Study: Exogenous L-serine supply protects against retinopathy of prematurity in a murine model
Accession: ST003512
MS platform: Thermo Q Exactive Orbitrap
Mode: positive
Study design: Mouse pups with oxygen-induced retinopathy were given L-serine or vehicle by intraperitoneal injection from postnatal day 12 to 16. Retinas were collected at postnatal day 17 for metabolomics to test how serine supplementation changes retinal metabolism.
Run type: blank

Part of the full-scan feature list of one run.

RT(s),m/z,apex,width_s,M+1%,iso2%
711,97.0400,5.9e3,21,-,-
712,152.0702,6.5e3,28,-,-
713,146.1172,4.2e4,12,-,-
713,94.9300,7.1e3,26,-,-
715,120.0476,4.9e4,198,-,-
715,242.9720,1.6e4,35,-,-
715,97.0287,9.9e3,10,-,-
715,264.0365,7.5e3,189,-,-
715,251.0313,7.2e3,29,-,-
715,217.1064,6.7e3,32,-,-
715,137.9835,6.6e3,24,-,-
715,245.1125,5.9e3,8,-,-
716,314.0738,2.0e4,11,-,-
716,227.0630,1.5e4,14,-,-
716,96.9576,8.6e3,39,-,-
716,254.9380,6.9e3,22,-,-
718,231.1444,1.3e4,12,-,-
718,242.1046,6.6e3,29,-,-
719,172.1690,8.8e3,27,-,-
719,118.1226,7.4e3,8,-,-
720,144.9508,2.6e4,28,-,-
720,320.0819,1.3e4,11,-,-
722,168.0761,4.3e4,23,-,-
722,131.6607,3.1e4,12,40,-
722,177.0874,1.7e4,6,-,-
722,94.0624,1.6e4,11,-,-
722,90.0710,1.5e4,11,-,-
722,288.2748,1.1e4,30,-,-
722,206.0844,9.7e3,14,-,-
722,150.1021,9.4e3,14,-,-
723,115.0503,2.5e4,9,-,-
723,263.1452,2.0e4,8,-,-
723,131.6582,1.9e4,11,-,-
723,78.3384,1.8e4,4,-,-
723,133.9634,1.8e4,11,-,-
723,84.4334,1.6e4,20,-,-
723,76.0762,1.3e4,25,-,-
723,100.6213,1.2e4,15,-,-
723,230.1392,8.9e3,44,-,-
723,84.2670,6.0e3,15,-,-
724,87.0790,3.9e4,7,-,-
724,154.0581,2.5e4,9,-,-
724,78.3372,1.9e4,12,-,-
724,170.0320,1.4e4,7,-,-
724,462.0343,1.3e4,15,-,-
724,100.6197,1.3e4,10,-,-
724,628.8835,1.2e4,16,-,-
724,79.5337,1.1e4,9,-,-
724,488.8481,1.0e4,8,-,-
724,91.6863,9.9e3,8,-,-
724,157.2208,9.2e3,15,-,-
724,78.3376,9.1e3,54,-,-
724,226.3973,8.4e3,11,-,-
724,92.6589,7.9e3,11,-,-
724,69.8490,7.6e3,15,-,-
724,89.0888,6.9e3,9,-,-
726,207.0134,4.6e4,10,-,-
726,283.0178,3.9e4,12,-,-
726,89.1078,3.6e4,159,-,-
726,225.0528,3.1e4,12,-,-
726,190.1178,2.9e4,11,-,-
726,136.0478,2.7e4,9,-,-
726,84.4342,2.7e4,8,-,-
726,221.7341,2.1e4,6,-,-
726,69.8747,1.7e4,7,-,-
726,133.9614,1.6e4,12,-,-
726,88.4358,1.4e4,13,-,-
726,905.5900,1.4e4,12,-,-
726,160.1804,1.4e4,63,-,-
726,88.3996,1.3e4,11,-,-
726,88.4350,1.2e4,13,-,-
726,157.2191,1.2e4,15,-,-
726,121.5846,1.1e4,11,-,-
726,187.1049,1.1e4,13,-,-
726,115.5073,9.1e3,10,-,-
726,82.1302,9.0e3,15,-,-
726,78.3389,8.8e3,15,-,-
726,69.8497,8.1e3,10,-,-
726,88.4372,7.2e3,8,-,-
727,84.0586,4.3e4,12,-,-
727,131.6598,3.1e4,11,40,-
727,132.4945,3.0e4,12,-,-
727,72.0558,2.5e4,11,-,-
727,226.0489,2.1e4,8,-,-
727,78.3377,2.0e4,11,-,-
727,91.0544,1.8e4,7,-,-
727,304.9996,1.6e4,9,-,-
727,353.7457,1.6e4,16,-,-
727,213.0214,1.5e4,8,-,-
727,69.8755,1.4e4,12,-,-
727,100.6203,1.3e4,15,-,-
727,74.1085,1.3e4,73,-,-
727,67.6154,1.2e4,8,-,-
727,462.0404,1.1e4,8,-,-
727,90.0705,1.1e4,11,-,-
727,88.4366,1.1e4,16,-,-
727,78.3067,1.1e4,9,-,-
727,83.7913,1.0e4,9,-,-
727,97.0287,8.5e3,11,-,-
727,95.1604,7.6e3,5,-,-
727,115.4528,7.3e3,8,-,-
728,171.0757,3.1e4,9,-,-
728,177.0240,2.6e4,10,-,-
728,149.0130,2.2e4,38,-,-
728,123.0403,2.0e4,151,-,-
728,381.0781,1.9e4,16,-,-
728,115.5083,1.6e4,13,-,-
728,221.7362,1.5e4,15,-,-
728,157.1694,1.5e4,17,-,-
728,69.8759,1.5e4,10,-,-
728,267.1077,1.4e4,26,-,-
728,279.5034,1.2e4,13,-,-
728,140.9852,1.1e4,11,-,-
728,67.3111,1.0e4,12,-,-
728,82.9540,8.4e3,10,-,-
730,236.8983,3.1e4,8,-,-
730,171.0159,2.4e4,8,-,-
730,298.9016,1.7e4,13,-,-
730,78.3686,9.9e3,10,-,-
730,109.1012,9.6e3,7,-,-
730,156.1491,8.6e3,40,-,-
730,87.2682,7.9e3,12,-,-
731,131.0467,4.0e4,11,-,-
731,88.1125,2.1e4,477,-,-
731,360.1487,2.0e4,7,-,-
731,116.0343,1.9e4,14,-,-
731,170.0641,1.9e4,70,-,-
731,112.0395,1.7e4,18,-,-
731,304.1231,1.4e4,26,-,-
732,147.1102,4.5e4,5,-,-
732,80.0499,3.8e4,19,-,-
732,144.9500,3.3e4,30,-,-
732,161.0916,2.6e4,133,-,-
732,85.0289,1.9e4,15,-,-
732,85.0418,1.4e4,9,-,-
732,180.9033,1.3e4,11,-,-
732,324.0578,1.2e4,15,-,-
732,278.8798,1.1e4,11,-,-
732,158.1170,9.5e3,7,-,-
732,322.8725,8.7e3,10,-,-
732,286.1125,8.7e3,10,-,-
732,74.0242,6.8e3,10,-,-
734,87.0557,4.5e4,18,-,-
734,300.8907,2.6e4,40,-,-
734,164.9294,1.6e4,19,-,-
734,316.8646,1.5e4,17,-,-
734,151.1226,1.2e4,215,-,-
734,161.0956,9.9e3,41,-,-
734,360.8571,9.6e3,11,-,-
734,111.1169,7.8e3,37,-,-
734,353.9350,7.6e3,14,-,-
734,212.8962,6.5e3,14,-,-
735,276.9198,5.4e4,15,-,-
735,235.0915,2.3e4,14,-,-
735,158.9215,1.9e4,21,-,-
735,292.8937,7.8e3,15,-,-
735,151.0113,7.3e3,53,-,-
737,240.9895,3.9e4,40,-,-
737,132.0493,3.4e4,10,-,-
737,262.9060,1.3e4,14,-,-
737,177.9570,8.0e3,36,-,-
737,219.8984,6.3e3,17,-,-
738,144.9508,3.3e4,6,-,-
738,132.0654,1.7e4,25,-,-
738,318.9666,1.6e4,18,-,-
738,440.8238,1.2e4,22,-,-
738,356.9513,8.6e3,26,-,-
738,147.9770,8.5e3,58,-,-
738,159.1123,6.5e3,17,-,-
739,92.0169,1.5e4,10,-,-
739,134.0445,1.3e4,30,-,-
741,145.0132,3.2e4,10,-,-
741,262.1025,2.3e4,12,-,-
741,324.9271,1.4e4,36,-,-
741,147.0122,1.2e4,11,-,-
741,324.8445,1.1e4,21,-,-
741,112.0229,9.1e3,7,-,-
741,275.9336,9.0e3,33,-,-
741,210.8980,7.9e3,9,-,-
744,219.0046,7.5e3,12,-,-
745,356.8859,2.4e4,44,-,-
745,245.0602,8.8e3,11,-,-
745,144.0653,7.4e3,23,-,-
745,388.3407,6.1e3,14,-,-
745,153.0906,5.9e3,25,-,-
746,111.0748,3.6e4,29,-,-
746,156.0403,1.7e4,14,-,-
746,163.0709,6.8e3,10,-,-
746,114.1111,5.9e3,25,-,-
746,141.0656,5.9e3,15,-,-
748,489.1134,3.5e4,11,-,-
748,89.0683,1.9e4,29,-,-
748,198.0268,1.3e4,10,-,-
748,146.9485,1.1e4,19,-,-
748,158.9502,8.4e3,29,-,-
748,110.0504,7.7e3,26,-,-
748,99.0808,6.8e3,52,-,-
748,299.2572,6.8e3,44,-,-
748,127.0753,6.3e3,14,-,-
749,157.0734,1.6e4,30,-,-
749,132.0496,1.3e4,12,-,-
749,456.8265,1.1e4,26,-,-
749,140.0104,1.1e4,38,-,-
749,333.9200,9.9e3,23,-,-
749,100.0396,9.2e3,21,-,-
749,347.1439,8.8e3,55,-,-
749,442.8782,8.6e3,22,-,-
749,165.0489,8.4e3,10,-,-
749,182.9868,7.4e3,37,-,-
749,335.0627,7.1e3,14,-,-
749,190.1179,6.4e3,12,-,-
749,286.1499,6.3e3,10,-,-
750,118.0863,5.4e4,15,-,-
750,164.0841,2.6e4,12,-,-
750,416.8594,1.8e4,14,-,-
750,380.9225,1.6e4,47,-,-
750,476.8261,1.4e4,18,-,-
750,293.0969,1.3e4,18,-,-
750,357.9563,1.1e4,19,-,-
750,201.9968,1.0e4,46,-,-
750,170.0572,9.0e3,14,-,-
750,320.9556,8.1e3,36,-,-
750,152.0702,7.6e3,30,-,-
750,378.8489,6.8e3,16,-,-
750,281.9627,6.5e3,8,-,-
750,434.8157,6.3e3,22,-,-
752,364.9663,1.1e4,19,-,-
752,308.0901,1.0e4,65,-,-
752,78.9847,8.3e3,18,-,-
752,374.8489,8.3e3,26,-,-
752,194.1017,7.0e3,11,-,-
752,332.0914,6.5e3,18,-,-
752,124.1120,6.3e3,24,-,-
752,142.0861,5.9e3,10,-,-
752,122.1055,5.8e3,41,-,-
753,340.9300,5.6e4,42,10,-
753,136.1025,3.9e4,15,-,-
753,396.8598,3.6e4,19,-,-
753,343.0528,3.4e4,10,-,-
753,145.0137,2.7e4,14,-,-
753,420.8962,2.5e4,19,-,-
753,358.8749,2.2e4,26,-,-
753,218.9835,2.0e4,43,-,-
753,362.9116,1.5e4,30,-,-
753,318.9190,1.1e4,31,-,-
753,294.8828,1.1e4,44,-,-
753,126.0549,1.0e4,66,-,-
753,164.0906,1.0e4,33,-,-
753,287.0864,1.0e4,10,-,-
753,536.7927,9.8e3,21,-,-
753,202.9940,8.8e3,43,-,-
753,480.8628,8.2e3,26,-,-
753,116.0108,8.1e3,15,-,-
753,384.1138,6.9e3,29,-,-
755,127.0977,5.6e4,19,-,-
755,484.1156,4.2e4,14,23,-
755,327.0788,3.9e4,10,-,-
755,93.0451,3.4e4,31,-,-
755,418.8417,1.8e4,26,-,-
755,336.0864,1.6e4,10,-,-
755,200.0731,8.2e3,101,-,-
755,118.0320,6.1e3,41,-,-
755,264.0653,6.1e3,16,-,-
756,164.0842,3.1e4,18,-,-
756,210.0965,3.0e4,40,-,-
756,102.0715,1.1e4,29,-,-
756,117.0759,9.2e3,36,-,-
756,137.1070,8.5e3,63,-,-
756,111.0684,7.6e3,27,-,-
756,303.1177,6.6e3,87,-,-
756,204.0431,6.3e3,18,-,-
757,156.0417,1.7e4,25,-,-
757,396.8310,1.1e4,34,-,-
757,224.9873,6.4e3,32,-,-
757,150.0757,5.9e3,9,-,-
759,380.8570,2.1e4,34,-,-
759,158.0806,9.9e3,33,-,-
759,184.1115,8.5e3,96,-,-
759,130.0973,7.2e3,8,-,-
759,75.0558,6.8e3,61,-,-
759,115.0754,6.6e3,59,-,-
759,131.1177,5.9e3,65,-,-
760,364.0641,4.3e4,16,-,-
760,498.8080,6.9e3,19,-,-
760,378.8858,5.9e3,26,-,-
761,276.1909,1.9e4,11,-,-
761,165.0494,9.0e3,25,-,-
761,168.0287,7.3e3,52,-,-
763,95.0607,3.1e4,34,-,-
763,74.0718,2.3e4,99,-,-
763,372.8599,6.7e3,31,-,-
763,373.9102,6.4e3,27,-,-
763,416.3724,5.9e3,11,-,-
764,278.9743,4.5e4,53,-,-
764,163.0610,2.4e4,12,-,-
764,334.1234,1.7e4,9,-,-
764,338.8755,1.4e4,34,-,-
764,251.9928,1.2e4,11,-,-
764,79.0436,1.1e4,8,-,-
764,191.1101,8.3e3,95,-,-
764,202.0006,7.1e3,34,-,-
764,340.9010,6.8e3,36,-,-
764,106.0700,6.4e3,5,-,-
764,164.1278,6.0e3,40,-,-
765,222.9791,3.2e4,53,-,-
765,144.9509,2.0e4,27,-,-
765,156.1119,1.6e4,16,-,-
765,394.8709,1.1e4,48,-,-
765,100.0559,1.1e4,30,-,-
765,165.1263,7.7e3,15,-,-
765,154.1000,7.2e3,7,-,-
765,175.1185,5.9e3,23,-,-
765,117.0659,5.8e3,16,-,-
767,405.1606,1.8e4,8,-,-
767,128.0817,1.3e4,10,-,-
767,76.0517,1.0e4,12,-,-
767,334.0345,7.9e3,10,-,-
767,239.0006,7.8e3,9,-,-
767,398.9328,6.6e3,32,-,-
768,283.0181,1.0e4,22,-,-
769,145.0133,2.6e4,26,-,-
769,101.0348,1.2e4,11,-,-
771,261.0362,4.5e4,14,-,-
771,318.8917,1.3e4,19,-,-
771,119.0582,9.8e3,7,-,-
771,187.1436,6.1e3,30,-,-
772,152.0485,4.8e4,10,-,-
772,116.0108,1.5e4,16,-,-
772,324.0583,1.4e4,12,-,-
772,218.9741,1.2e4,16,-,-
772,299.0843,1.1e4,10,-,-
772,100.0508,8.8e3,14,-,-
772,278.0990,6.7e3,8,-,-
774,133.0276,3.4e4,14,-,-
774,447.0668,1.9e4,11,-,-
774,126.0912,1.1e4,57,-,-
774,127.0501,1.0e4,54,-,-
774,269.0233,1.0e4,20,-,-
774,108.0558,8.0e3,47,-,-
774,78.9847,7.9e3,310,-,-
774,224.9874,7.8e3,19,-,-
774,376.8602,5.9e3,34,-,-
775,216.0625,5.0e4,11,-,-
775,248.0209,3.6e4,12,-,-
775,260.0757,1.6e4,10,-,-
775,263.0866,9.9e3,15,-,-
776,160.1077,4.7e4,10,-,-
776,236.9275,3.8e4,46,-,-
776,137.9830,2.8e4,14,-,-
776,158.9121,2.3e4,18,-,-
776,400.8966,1.0e4,44,-,-
776,174.8860,8.8e3,14,-,-
776,109.0762,8.3e3,236,-,-
776,158.9503,7.2e3,15,-,-
776,292.9411,6.2e3,9,-,-
778,249.0446,4.6e4,12,-,-
778,238.0373,1.8e4,12,-,-
778,178.9578,1.4e4,49,-,-
778,332.9152,1.1e4,24,-,-
778,360.1491,9.7e3,19,-,-
778,418.9073,8.5e3,42,-,-
778,314.9047,7.7e3,15,-,-
778,178.9652,7.7e3,23,-,-
778,116.0020,7.3e3,48,-,-
778,96.9955,7.2e3,15,-,-
778,276.1070,6.8e3,30,-,-
778,217.9875,6.6e3,11,-,-
778,294.8350,6.1e3,14,-,-
779,142.9384,5.6e4,18,-,-
779,260.9639,4.9e4,19,-,-
779,177.9606,2.3e4,51,-,-
779,193.9875,2.1e4,16,-,-
779,300.9563,1.6e4,20,-,-
779,336.1393,1.5e4,12,-,-
779,278.8610,1.5e4,16,-,-
779,338.9411,1.4e4,18,-,-
779,204.0861,9.3e3,27,-,-
779,241.1288,8.7e3,15,-,-
779,153.9567,7.0e3,12,-,-
779,88.0220,6.8e3,63,-,-
779,135.1014,6.3e3,24,-,-
779,236.8891,6.0e3,10,-,-
780,262.8871,2.4e4,15,-,-
780,252.9763,1.5e4,14,-,-
780,220.9153,9.7e3,12,-,-
780,255.9376,9.2e3,53,-,-
780,74.1087,8.2e3,18,-,-
780,285.0002,7.6e3,16,-,-
780,139.9876,6.4e3,45,-,-
780,229.1176,6.3e3,15,-,-
780,218.0238,6.0e3,12,-,-
782,250.9870,4.1e4,51,-,-
782,130.0610,1.1e4,29,-,-
782,164.9201,8.5e3,16,-,-
782,195.0870,7.2e3,48,-,-
783,267.0342,1.5e4,56,-,-
783,192.0319,9.8e3,45,-,-
783,303.0107,9.0e3,52,-,-
783,256.9347,8.7e3,30,-,-
783,177.0573,6.6e3,145,-,-
